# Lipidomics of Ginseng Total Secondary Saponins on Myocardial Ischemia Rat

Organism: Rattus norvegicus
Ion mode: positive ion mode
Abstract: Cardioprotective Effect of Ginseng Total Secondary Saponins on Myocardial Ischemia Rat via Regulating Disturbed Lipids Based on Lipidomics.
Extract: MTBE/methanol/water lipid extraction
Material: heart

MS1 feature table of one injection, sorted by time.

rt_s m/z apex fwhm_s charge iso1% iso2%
975 718.537 1.1e4 6 - - -
996 718.536 6.2e3 6 - - -
1012 718.537 1.1e4 12 - - -
1012 429.240 6.7e3 7 - - -
1015 786.600 8.9e3 5 - - -
1022 878.869 7.3e3 6 - - -
1030 905.680 8.1e3 17 - - -
1036 903.820 1.0e4 7 - - -
1036 718.537 8.5e3 16 - - -
1039 874.786 1.1e4 22 - - -
1044 888.837 1.1e4 10 - - -
1044 794.602 6.8e3 8 - - -
1045 1055.296 9.9e3 7 - - -
1045 441.188 9.4e3 21 - - -
1046 919.851 1.0e4 11 - - -
1046 810.625 8.4e3 28 - - -
1046 810.600 7.6e3 25 - - -
1046 816.583 6.4e3 7 - - -
1046 681.517 5.2e3 8 - - -
1046 928.664 5.0e3 5 - - -
1054 794.601 6.1e3 9 - - -
1054 875.789 5.4e3 6 - - -
1055 590.237 8.4e3 24 - - -
1056 902.817 7.9e3 10 - - -
1058 786.601 6.6e3 12 - - -
1061 803.543 9.4e3 14 - - -
1065 912.807 1.1e4 8 - - -
1067 681.518 1.0e4 6 - - -
1068 902.766 8.8e3 6 - - -
1069 901.761 8.9e3 8 - - -
1071 904.831 7.0e3 8 - - -
1072 718.537 8.7e3 11 - - -
1072 878.818 5.0e3 11 - - -
1080 905.679 8.3e3 33 - - -
1081 877.806 5.6e3 8 - - -
1082 864.837 8.2e3 11 - - -
1082 927.661 6.9e3 28 - - -
1085 590.237 7.8e3 20 - - -
1092 429.240 9.3e3 18 - - -
1092 794.602 6.3e3 9 - - -
1092 815.490 4.6e3 27 - - -
1096 441.188 1.1e4 27 - - -
1097 816.585 4.6e3 10 - - -
1101 454.292 3.8e3 10 - - -
1103 848.769 5.2e3 19 - - -
1111 986.911 1.0e4 9 - - -
1115 1062.965 9.7e3 9 - - -
1121 815.490 5.9e3 11 - - -
1124 794.601 7.5e3 8 - - -
1127 590.237 7.6e3 10 - - -
1128 876.800 6.5e3 11 - - -
1133 804.547 3.8e3 5 - - -
1134 812.654 5.2e3 17 - - -
1137 681.517 5.3e3 14 - - -
1144 876.802 5.4e3 13 - - -
1144 810.624 5.0e3 7 - - -
1147 426.218 5.4e3 9 - - -
1148 815.490 5.1e3 29 - - -
1149 927.660 4.7e3 4 - - -
1153 413.266 1.0e4 11 - - -
1153 874.785 9.7e3 7 - - -
1153 810.625 8.9e3 6 - - -
1153 794.601 5.5e3 41 - - -
1164 874.786 5.1e3 9 - - -
1165 905.679 4.3e3 8 - - -
1166 876.801 6.6e3 13 - - -
1166 962.911 5.5e3 7 - - -
1166 936.894 5.0e3 6 - - -
1169 718.537 4.3e3 11 - - -
1183 874.785 6.5e3 13 - - -
1183 905.679 4.1e3 15 - - -
1183 718.537 3.6e3 5 - - -
1185 810.624 8.0e3 9 - - -
1186 794.603 6.1e3 4 - - -
1195 426.218 5.4e3 33 - - -
1198 848.770 3.9e3 16 - - -
1202 905.679 4.3e3 7 - - -
1204 413.266 1.1e4 54 - - -
1205 876.801 6.5e3 24 - - -
1205 804.545 5.3e3 12 - - -
1207 815.490 5.2e3 47 - - -
1209 413.266 1.2e4 31 - - -
1212 681.517 4.9e3 26 - - -
1214 447.344 3.1e3 6 - - -
1223 804.545 5.3e3 12 - - -
1223 681.519 4.2e3 10 - - -
1224 905.679 4.2e3 13 - - -
1226 454.293 4.6e3 12 - - -
1233 426.218 6.4e3 12 - - -
1235 876.802 6.5e3 7 - - -
1239 804.546 4.9e3 8 - - -
1239 717.468 3.5e3 9 - - -
1240 794.601 4.8e3 38 - - -
1245 905.679 4.2e3 11 - - -
1246 454.293 5.6e3 4 - - -
1253 874.786 5.7e3 6 - - -
1253 815.490 4.8e3 35 - - -
1256 812.653 3.6e3 6 - - -
1256 876.802 3.5e3 16 - - -
1271 810.625 7.3e3 66 - - -
1271 591.241 3.6e3 6 - - -
1283 874.785 5.8e3 20 - - -
1285 794.602 5.6e3 16 - - -
1286 414.269 3.0e3 6 - - -
1294 454.293 4.9e3 12 - - -
1301 876.803 4.0e3 6 - - -
1301 681.517 3.1e3 15 - - -
1306 697.541 3.3e3 8 - - -
1311 454.293 4.5e3 15 - - -
1316 426.218 4.7e3 20 - - -
1332 803.542 9.4e3 56 - - -
1333 454.293 4.4e3 14 - - -
1339 804.546 4.2e3 25 - - -
1342 874.785 3.6e3 9 - - -
1343 681.518 4.0e3 14 - - -
1345 591.240 2.6e3 9 - - -
1348 414.270 3.5e3 9 - - -
1350 874.785 3.4e3 6 - - -
1366 426.218 5.2e3 17 - - -
1368 454.293 4.0e3 25 - - -
1371 414.270 4.8e3 13 - - -
1374 681.518 3.5e3 10 - - -
1385 794.601 5.9e3 22 - - -
1389 681.518 4.3e3 8 - - -
1393 426.218 4.5e3 24 - - -
1396 804.546 4.4e3 15 - - -
1400 590.237 6.7e3 40 - - -
1401 815.491 5.7e3 22 - - -
1411 454.292 4.5e3 20 - - -
1418 819.516 4.8e3 8 - - -
1426 442.192 4.7e3 14 - - -
1430 717.467 3.0e3 8 - - -
1431 794.601 5.0e3 21 - - -
